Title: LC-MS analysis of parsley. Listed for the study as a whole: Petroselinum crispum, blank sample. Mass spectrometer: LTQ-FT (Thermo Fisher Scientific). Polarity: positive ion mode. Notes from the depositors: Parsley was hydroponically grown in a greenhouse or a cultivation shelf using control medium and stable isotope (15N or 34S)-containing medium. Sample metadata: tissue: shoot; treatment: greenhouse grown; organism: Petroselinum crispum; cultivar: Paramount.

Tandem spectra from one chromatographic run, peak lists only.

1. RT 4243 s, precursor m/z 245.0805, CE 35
ProductMz	RelativeIntensity
188.983	100

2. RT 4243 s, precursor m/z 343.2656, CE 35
ProductMz	RelativeIntensity
307.173	4
325.234	100

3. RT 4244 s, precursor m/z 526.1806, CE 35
ProductMz	RelativeIntensity
379.903	50
393.025	56
396.258	47
406.226	44
451.862	59
467.392	59
468.519	34
491.044	35
507.398	100
508.455	74

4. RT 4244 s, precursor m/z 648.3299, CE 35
ProductMz	RelativeIntensity
329.091	8
341.299	12
373.202	14
374.129	38
375.232	56
418.327	15
519.289	12
520.244	41
521.316	100
575.342	13

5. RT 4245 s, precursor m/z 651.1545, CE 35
ProductMz	RelativeIntensity
271.073	100
272.146	74
375.281	5
434.153	9
519.169	29
520.165	76
522.298	15
565.537	7
566.307	6
634.161	10

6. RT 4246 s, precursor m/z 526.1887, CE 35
ProductMz	RelativeIntensity
304.112	53
319.140	37
337.205	39
368.063	43
369.280	42
406.361	34
479.856	36
482.853	36
508.381	100
509.440	51

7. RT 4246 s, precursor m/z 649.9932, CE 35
ProductMz	RelativeIntensity
341.212	7
342.206	11
373.139	21
374.216	52
400.305	8
417.135	15
519.385	24
520.251	100
521.274	8
574.229	10

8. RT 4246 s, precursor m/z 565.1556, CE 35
ProductMz	RelativeIntensity
271.043	100
403.177	4
433.143	46
547.215	3

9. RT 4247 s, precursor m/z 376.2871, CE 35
ProductMz	RelativeIntensity
112.839	18
234.284	14
295.248	11
299.198	12
300.156	19
331.148	17
340.340	24
349.274	13
358.203	100
359.084	26

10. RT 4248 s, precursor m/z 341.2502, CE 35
ProductMz	RelativeIntensity
121.060	3
247.278	5
305.228	4
323.225	100

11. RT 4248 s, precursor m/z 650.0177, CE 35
ProductMz	RelativeIntensity
327.245	10
373.274	23
374.307	51
400.324	9
417.146	12
519.368	28
520.296	100
521.149	12
574.263	9
631.513	9

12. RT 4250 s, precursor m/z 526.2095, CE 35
ProductMz	RelativeIntensity
223.150	30
322.106	28
362.315	34
393.750	46
462.939	28
468.245	44
490.688	29
496.552	35
507.428	58
508.284	100
